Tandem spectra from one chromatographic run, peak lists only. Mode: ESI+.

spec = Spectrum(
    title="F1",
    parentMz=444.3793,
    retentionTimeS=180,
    mz=[59.0631, 88.1145, 89.0634, 102.1293, 157.9096, 175.9096, 185.1202, 217.9607, 233.1937, 299.1523, 310.2156, 315.1769, 323.9010, 323.9618, 329.2917, 383.9985, 386.2961, 399.2549, 409.2739, 427.2870, 427.3168, 444.3806],
    rel=[46, 5, 4, 6, 5, 3, 4, 6, 6, 5, 13, 16, 7, 3, 9, 4, 2, 21, 4, 8, 17, 100]
)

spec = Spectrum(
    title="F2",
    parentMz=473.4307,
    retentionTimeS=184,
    mz=[74.0998, 84.0845, 88.1128, 128.9522, 129.0517, 133.0880, 301.1477, 309.2122, 413.2641, 414.2659, 415.2705, 420.2236, 473.4362],
    rel=[4, 3, 24, 5, 2, 4, 2, 9, 100, 9, 6, 6, 18]
)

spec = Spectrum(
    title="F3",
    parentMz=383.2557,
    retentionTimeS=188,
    mz=[59.0592, 59.0673, 88.1115, 164.0778, 170.0972, 198.1265, 211.1005, 253.2014, 301.1414, 309.2084, 322.9908, 323.2208, 323.2558, 324.1483, 324.1963, 325.2852, 339.0081, 365.1798, 365.1892, 365.2310, 366.1952, 366.3013, 383.2525],
    rel=[2, 1, 1, 1, 1, 1, 1, 1, 2, 48, 8, 10, 1, 1, 1, 3, 2, 1, 1, 1, 1, 1, 100]
)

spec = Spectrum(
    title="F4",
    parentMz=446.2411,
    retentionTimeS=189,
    mz=[102.1313, 297.9913, 309.2145, 341.0155, 446.2439],
    rel=[4, 2, 92, 8, 100]
)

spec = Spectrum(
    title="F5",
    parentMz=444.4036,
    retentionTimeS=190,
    mz=[59.0638, 83.0839, 100.1133, 131.0056, 309.2058, 310.2143, 315.1776, 366.2555, 384.2489, 399.2549, 444.4039],
    rel=[2, 2, 15, 2, 37, 100, 5, 4, 17, 6, 10]
)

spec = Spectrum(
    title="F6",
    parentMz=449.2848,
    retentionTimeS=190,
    mz=[59.0649, 104.9925, 105.0000, 315.2232, 367.2833, 389.2650, 449.2793],
    rel=[14, 3, 2, 7, 100, 27, 52]
)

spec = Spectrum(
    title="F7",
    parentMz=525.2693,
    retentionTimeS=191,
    mz=[194.9984, 213.0022, 367.2914, 391.1929, 391.2160, 465.2507, 525.2726],
    rel=[4, 6, 3, 4, 23, 100, 35]
)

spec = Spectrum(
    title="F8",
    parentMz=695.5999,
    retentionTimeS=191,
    mz=[350.3072, 351.3093, 580.5382, 695.5983],
    rel=[2, 100, 13, 30]
)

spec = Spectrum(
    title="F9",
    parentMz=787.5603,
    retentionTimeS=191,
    mz=[309.2096, 365.2385, 367.2784, 383.2470, 401.2542, 443.2642, 475.2897, 635.4870, 635.5023, 653.5009, 695.5280, 727.5414, 787.5541],
    rel=[18, 1, 2, 10, 5, 100, 4, 5, 4, 9, 2, 26, 85]
)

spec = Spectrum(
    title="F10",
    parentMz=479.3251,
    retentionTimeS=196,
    mz=[59.0633, 88.0757, 88.1136, 89.1165, 479.3257],
    rel=[32, 3, 100, 27, 93]
)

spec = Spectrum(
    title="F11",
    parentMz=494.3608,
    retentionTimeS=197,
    mz=[74.0982, 88.1097, 102.1227, 102.1327, 103.1320, 104.0883, 181.9506, 237.0821, 281.0498, 365.1780, 420.1883, 429.0793, 445.1233, 477.3055],
    rel=[44, 10, 10, 11, 34, 17, 9, 37, 6, 26, 21, 21, 100, 12]
)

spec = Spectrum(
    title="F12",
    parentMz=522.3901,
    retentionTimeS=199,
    mz=[102.1279, 132.1385, 522.3870],
    rel=[96, 15, 100]
)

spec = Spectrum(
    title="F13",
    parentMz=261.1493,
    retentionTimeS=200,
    mz=[67.0574, 88.1125, 98.9776, 99.9778, 140.0010, 140.9645, 141.0034, 141.0392, 157.0168, 158.9958, 159.0101, 159.0363, 159.9682, 160.0367, 177.0663, 200.0227, 201.0635, 201.0836],
    rel=[4, 7, 100, 52, 55, 6, 54, 31, 7, 3, 10, 23, 13, 35, 14, 15, 34, 11]
)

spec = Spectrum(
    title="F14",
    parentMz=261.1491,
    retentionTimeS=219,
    mz=[82.9980, 96.9573, 98.9751, 99.9816, 119.0837, 140.0019, 140.9969, 141.0078, 141.0416, 157.0546, 158.0547, 158.9936, 159.0067, 159.0312, 159.9733, 159.9965, 160.0332, 160.0489, 201.0143, 201.0483, 201.0899, 201.1095, 220.0918],
    rel=[3, 2, 100, 16, 4, 18, 4, 7, 13, 1, 6, 12, 6, 10, 3, 13, 23, 10, 3, 12, 5, 12, 2]
)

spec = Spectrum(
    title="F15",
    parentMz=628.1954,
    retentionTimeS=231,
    mz=[73.0488, 147.0652, 149.0442, 207.0321, 223.0633, 241.0742, 266.9980, 281.0510, 297.0820, 341.0175, 355.0696, 371.1010, 389.1098, 429.0883, 445.1192, 593.1556, 611.1663, 628.1910],
    rel=[2, 1, 1, 7, 25, 3, 22, 20, 7, 19, 94, 100, 2, 17, 26, 7, 5, 62]
)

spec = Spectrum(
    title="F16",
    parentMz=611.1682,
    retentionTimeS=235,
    mz=[221.1361, 281.0512, 340.8733, 341.0101, 355.0670, 356.0797, 371.0953, 400.9133, 426.7992, 429.1002, 446.8766, 446.9423, 461.0037, 486.9276, 490.8769, 490.8879, 490.9066, 549.1219, 550.9127, 566.9271],
    rel=[6, 14, 24, 39, 96, 12, 41, 60, 9, 53, 36, 68, 18, 28, 47, 28, 28, 100, 50, 10]
)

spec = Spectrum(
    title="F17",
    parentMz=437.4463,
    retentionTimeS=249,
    mz=[57.0722, 71.0882, 88.1135, 113.1339, 149.0233, 150.0266, 167.0333, 168.0375, 256.9600, 261.1469, 262.1523, 279.1581, 280.1621, 350.3401, 391.2830, 392.2870, 420.3285, 437.4429],
    rel=[2, 3, 9, 3, 75, 33, 11, 5, 2, 2, 5, 5, 10, 1, 9, 100, 1, 5]
)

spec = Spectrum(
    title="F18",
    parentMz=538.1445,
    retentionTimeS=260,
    mz=[147.0640, 191.0002, 207.0321, 209.0098, 223.0637, 225.0436, 265.0193, 281.0513, 297.0817, 299.0613, 326.9695, 341.0196, 400.9809, 415.0375, 503.1043, 521.1180, 538.1428],
    rel=[2, 5, 65, 1, 100, 2, 3, 97, 12, 15, 1, 1, 2, 3, 10, 41, 35]
)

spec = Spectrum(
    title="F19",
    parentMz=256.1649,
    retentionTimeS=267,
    mz=[59.0550, 77.0381, 84.0816, 85.0392, 89.0609, 105.0339, 110.0272, 113.9509, 113.9882, 127.0883, 131.9569, 133.0861, 154.9768, 155.0159, 155.0361, 155.0779, 163.0754, 195.9547, 195.9995, 196.9214, 197.0965, 214.1489, 214.1571, 215.0416, 239.1406, 256.1667],
    rel=[9, 2, 4, 2, 8, 27, 1, 39, 3, 18, 2, 5, 68, 7, 3, 4, 70, 14, 2, 4, 6, 3, 8, 1, 100, 54]
)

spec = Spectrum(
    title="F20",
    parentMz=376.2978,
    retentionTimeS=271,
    mz=[88.1137, 98.9872, 130.0932, 256.9676, 293.2094, 315.9935, 341.3083, 341.3216, 359.3315, 376.2968],
    rel=[16, 8, 2, 31, 15, 26, 18, 12, 4, 100]
)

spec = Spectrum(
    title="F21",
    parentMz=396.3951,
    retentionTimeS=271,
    mz=[59.0628, 88.1137, 102.1259, 185.1516, 239.1505, 295.1400, 313.1772, 337.1907, 338.3515, 351.3478, 379.2199, 379.3120, 396.3948],
    rel=[91, 5, 9, 3, 4, 2, 9, 2, 4, 7, 9, 19, 100]
)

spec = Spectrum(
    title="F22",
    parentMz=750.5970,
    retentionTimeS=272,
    mz=[163.0748, 301.1421, 360.3073, 360.3254, 413.2632, 750.5884],
    rel=[2, 2, 1, 1, 100, 5]
)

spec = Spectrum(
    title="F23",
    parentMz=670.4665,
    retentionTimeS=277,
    mz=[105.0727, 121.0643, 239.2390, 280.2105, 385.2906, 487.3429, 505.3245, 505.3516, 608.8401, 625.4064, 625.4349, 670.4695],
    rel=[4, 1, 11, 2, 21, 16, 3, 18, 5, 6, 2, 100]
)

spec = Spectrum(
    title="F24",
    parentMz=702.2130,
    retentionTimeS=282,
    mz=[73.0490, 147.0660, 149.0446, 207.0322, 221.0852, 223.0638, 267.0000, 281.0514, 297.0833, 315.0941, 324.9896, 341.0181, 355.0712, 371.1021, 389.1125, 415.0367, 429.0900, 445.1206, 463.1313, 503.1080, 519.1401, 651.1394, 667.1780, 685.1880, 702.2147],
    rel=[1, 2, 1, 4, 1, 16, 13, 21, 11, 3, 1, 33, 68, 63, 1, 1, 48, 44, 2, 2, 4, 2, 14, 2, 100]
)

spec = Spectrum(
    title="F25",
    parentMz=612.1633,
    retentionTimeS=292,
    mz=[73.0494, 191.0003, 207.0340, 223.0635, 265.0176, 266.9999, 281.0515, 297.0831, 299.0608, 339.0374, 355.0701, 357.0650, 371.1026, 373.0804, 428.9655, 429.0868, 445.8637, 487.0487, 489.9517, 552.1755, 595.1335, 612.1620],
    rel=[2, 1, 12, 22, 3, 18, 100, 36, 9, 1, 96, 2, 42, 6, 2, 1, 1, 2, 2, 1, 17, 78]
)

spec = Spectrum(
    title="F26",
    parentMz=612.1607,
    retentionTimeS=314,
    mz=[207.0327, 223.0642, 248.9883, 265.0199, 266.9984, 281.0516, 297.0828, 299.0621, 355.0704, 371.1020, 373.0823, 595.1374, 612.1636],
    rel=[12, 22, 1, 3, 6, 100, 51, 8, 69, 4, 6, 21, 54]
)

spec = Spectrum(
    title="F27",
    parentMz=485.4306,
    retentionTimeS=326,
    mz=[59.0630, 59.0795, 172.9808, 327.2916, 364.9761, 407.2603, 425.2466, 467.4617, 485.4298],
    rel=[31, 5, 10, 2, 7, 9, 15, 7, 100]
)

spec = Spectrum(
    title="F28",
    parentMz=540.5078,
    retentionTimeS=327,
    mz=[59.0626, 88.1066, 88.1150, 133.0893, 191.1033, 264.2697, 327.2026, 453.2922, 457.2870, 478.9086, 523.4030, 523.4304, 540.5120],
    rel=[23, 1, 1, 2, 2, 5, 12, 1, 2, 2, 1, 4, 100]
)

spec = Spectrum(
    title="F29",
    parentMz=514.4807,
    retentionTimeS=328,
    mz=[88.1140, 413.2552, 413.2701, 496.2795],
    rel=[100, 22, 5, 12]
)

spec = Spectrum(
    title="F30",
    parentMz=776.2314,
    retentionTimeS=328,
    mz=[73.0484, 147.0650, 149.0451, 207.0322, 221.0866, 223.0636, 266.9994, 281.0518, 297.0831, 315.0922, 324.9842, 326.9674, 341.0179, 355.0705, 371.1019, 389.1117, 415.0364, 429.0887, 445.1198, 503.1071, 519.1394, 725.1647, 741.1937, 776.2318],
    rel=[1, 1, 1, 2, 1, 7, 8, 21, 7, 1, 1, 1, 19, 46, 49, 3, 3, 26, 27, 19, 7, 1, 20, 100]
)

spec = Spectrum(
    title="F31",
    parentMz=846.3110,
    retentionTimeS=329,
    mz=[88.1136, 88.1272, 846.3105],
    rel=[26, 2, 100]
)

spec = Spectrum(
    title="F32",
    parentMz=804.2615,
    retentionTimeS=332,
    mz=[59.0639, 301.1340, 302.1378, 413.2663, 414.2690, 429.0909, 445.1246, 653.5244, 654.5134, 691.1591, 741.2524, 742.1155, 744.1796, 804.2632],
    rel=[1, 2, 1, 36, 28, 1, 1, 1, 1, 1, 1, 1, 1, 100]
)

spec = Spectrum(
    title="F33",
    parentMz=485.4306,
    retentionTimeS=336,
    mz=[59.0637, 88.1109, 100.1173, 240.2198, 258.2425, 279.0513, 407.2607, 425.3694, 485.4294],
    rel=[44, 6, 1, 7, 5, 2, 7, 9, 100]
)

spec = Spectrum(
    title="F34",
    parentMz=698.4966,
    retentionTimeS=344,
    mz=[105.0700, 119.0876, 326.9611, 413.3214, 533.3678, 533.3934, 547.3920, 581.5534, 583.5497, 603.1405, 625.3962, 638.2905, 653.4209, 653.4487, 681.4275, 681.4634, 698.5029],
    rel=[8, 3, 1, 9, 2, 9, 5, 3, 4, 6, 2, 1, 9, 12, 3, 7, 100]
)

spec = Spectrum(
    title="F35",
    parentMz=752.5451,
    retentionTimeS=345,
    mz=[100.1168, 361.2284, 361.2431, 418.9513, 628.8017, 653.4325, 671.2161, 671.2441, 690.3042, 735.4691, 752.5381],
    rel=[11, 7, 2, 8, 3, 6, 3, 36, 3, 7, 100]
)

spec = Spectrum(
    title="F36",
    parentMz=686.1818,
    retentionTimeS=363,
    mz=[207.0319, 223.0632, 266.9988, 281.0510, 297.0825, 341.0177, 355.0696, 371.1007, 373.0802, 429.0882, 447.0988, 669.1534, 686.1799],
    rel=[6, 12, 11, 27, 11, 5, 93, 68, 5, 13, 2, 4, 100]
)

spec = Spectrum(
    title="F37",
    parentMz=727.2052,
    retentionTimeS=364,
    mz=[59.0633, 119.0866, 120.0875, 120.0952, 135.0784, 337.1144, 413.3265, 414.3419, 547.3925, 548.4000, 562.3694, 681.4820, 682.4753, 727.2086],
    rel=[14, 11, 1, 1, 1, 1, 2, 4, 5, 4, 3, 4, 45, 100]
)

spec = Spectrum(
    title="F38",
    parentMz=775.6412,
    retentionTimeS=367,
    mz=[184.0735, 699.5812, 717.5912, 775.6430],
    rel=[24, 1, 100, 14]
)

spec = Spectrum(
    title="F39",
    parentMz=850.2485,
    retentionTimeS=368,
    mz=[147.0646, 207.0325, 221.0842, 223.0636, 266.9987, 281.0515, 297.0829, 341.0185, 355.0706, 371.1021, 389.1138, 415.0364, 429.0893, 445.1204, 463.1337, 503.1079, 519.1384, 577.1252, 593.1577, 799.1834, 815.2139, 850.2514],
    rel=[1, 2, 2, 4, 6, 12, 4, 13, 49, 35, 1, 2, 18, 22, 1, 6, 4, 3, 1, 1, 17, 100]
)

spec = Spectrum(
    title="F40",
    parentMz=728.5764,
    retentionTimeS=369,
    mz=[184.0728, 516.5149, 534.5297, 556.5078, 680.4982, 681.4702, 681.5046, 699.5819, 717.5911, 718.5994, 728.5731],
    rel=[31, 3, 2, 26, 42, 1, 4, 2, 100, 10, 21]
)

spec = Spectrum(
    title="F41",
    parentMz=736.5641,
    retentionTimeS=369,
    mz=[294.2822, 378.2738, 469.8016, 516.5132, 534.5216, 551.5135, 652.4383, 666.4661, 670.4407, 696.4636, 707.0245, 707.5303, 736.5617],
    rel=[2, 1, 2, 8, 6, 1, 1, 1, 1, 4, 7, 2, 100]
)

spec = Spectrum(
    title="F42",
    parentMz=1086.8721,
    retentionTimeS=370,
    mz=[184.0730, 556.5038, 556.5260, 678.3253, 680.4822, 680.5079, 681.4939, 717.5925, 718.5755, 718.5990, 718.6320, 739.5755, 740.5411, 740.5777, 740.6007, 741.5870, 900.6590, 1086.8583],
    rel=[17, 5, 1, 1, 6, 9, 2, 100, 2, 3, 1, 82, 2, 12, 4, 1, 2, 54]
)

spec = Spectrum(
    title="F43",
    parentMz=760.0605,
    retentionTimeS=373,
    mz=[125.0017, 184.0732, 185.0774, 186.0750, 253.2534, 264.2596, 445.1970, 516.5306, 534.5152, 534.5376, 556.4897, 556.5076, 575.5154, 579.5308, 581.3839, 597.4772, 597.5047, 680.4977, 699.8987, 715.4492, 716.5096, 716.5217, 717.0378, 717.6049, 721.4713, 739.5701, 740.5729, 757.1426],
    rel=[3, 60, 15, 2, 2, 2, 2, 2, 4, 5, 1, 8, 4, 100, 3, 7, 1, 19, 3, 5, 2, 3, 5, 3, 10, 40, 11, 3]
)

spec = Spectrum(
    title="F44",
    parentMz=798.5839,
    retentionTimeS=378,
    mz=[113.1329, 149.0236, 167.0332, 261.1505, 279.1581, 391.2853, 408.3134, 581.5437, 798.5853],
    rel=[2, 20, 6, 4, 9, 100, 3, 3, 16]
)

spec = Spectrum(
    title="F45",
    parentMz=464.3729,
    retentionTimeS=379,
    mz=[74.0989, 74.1090, 84.0830, 137.0060, 381.2003, 381.2271, 447.1118, 464.3784],
    rel=[92, 13, 18, 13, 16, 5, 45, 100]
)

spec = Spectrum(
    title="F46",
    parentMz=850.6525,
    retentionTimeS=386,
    mz=[327.2881, 579.5367, 730.4365, 734.4684, 789.4939, 790.4995, 792.5948, 814.5239, 850.6550],
    rel=[1, 6, 4, 2, 6, 100, 2, 2, 28]
)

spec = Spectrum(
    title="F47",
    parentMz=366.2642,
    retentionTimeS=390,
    mz=[88.1134, 127.0846, 129.0291, 195.1144, 201.0450, 223.1073, 279.0930, 279.1675, 279.1828, 306.1587, 324.1814, 331.2666, 331.9529, 331.9927],
    rel=[36, 2, 1, 1, 17, 3, 100, 2, 1, 2, 3, 2, 2, 2]
)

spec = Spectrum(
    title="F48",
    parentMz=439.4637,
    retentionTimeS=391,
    mz=[59.0629, 88.1141, 89.0607, 150.0214, 239.1486, 239.1857, 255.1264, 338.2220, 352.3510, 394.2886, 422.3470],
    rel=[10, 100, 21, 12, 66, 5, 17, 29, 29, 25, 21]
)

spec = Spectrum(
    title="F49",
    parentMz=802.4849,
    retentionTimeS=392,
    mz=[192.9498, 223.9712, 413.2666, 445.2035, 532.2373, 579.5334, 715.4580, 749.4688, 799.9238, 802.4908],
    rel=[1, 3, 1, 16, 26, 2, 60, 3, 1, 100]
)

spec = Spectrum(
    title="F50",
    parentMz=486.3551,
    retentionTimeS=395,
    mz=[59.0645, 84.0806, 88.1115, 399.1888, 399.2495, 426.0490],
    rel=[5, 4, 100, 6, 21, 6]
)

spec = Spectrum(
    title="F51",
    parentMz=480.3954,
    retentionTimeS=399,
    mz=[88.1133, 89.0818, 89.1163, 90.0944, 90.1181, 90.1276, 127.0910, 252.0918, 281.0548, 351.2460, 372.9880, 393.2248, 420.2051, 421.2082, 480.3972],
    rel=[93, 1, 32, 1, 5, 1, 1, 2, 5, 1, 1, 5, 1, 2, 100]
)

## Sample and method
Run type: standard
Material: lipid standards
Method: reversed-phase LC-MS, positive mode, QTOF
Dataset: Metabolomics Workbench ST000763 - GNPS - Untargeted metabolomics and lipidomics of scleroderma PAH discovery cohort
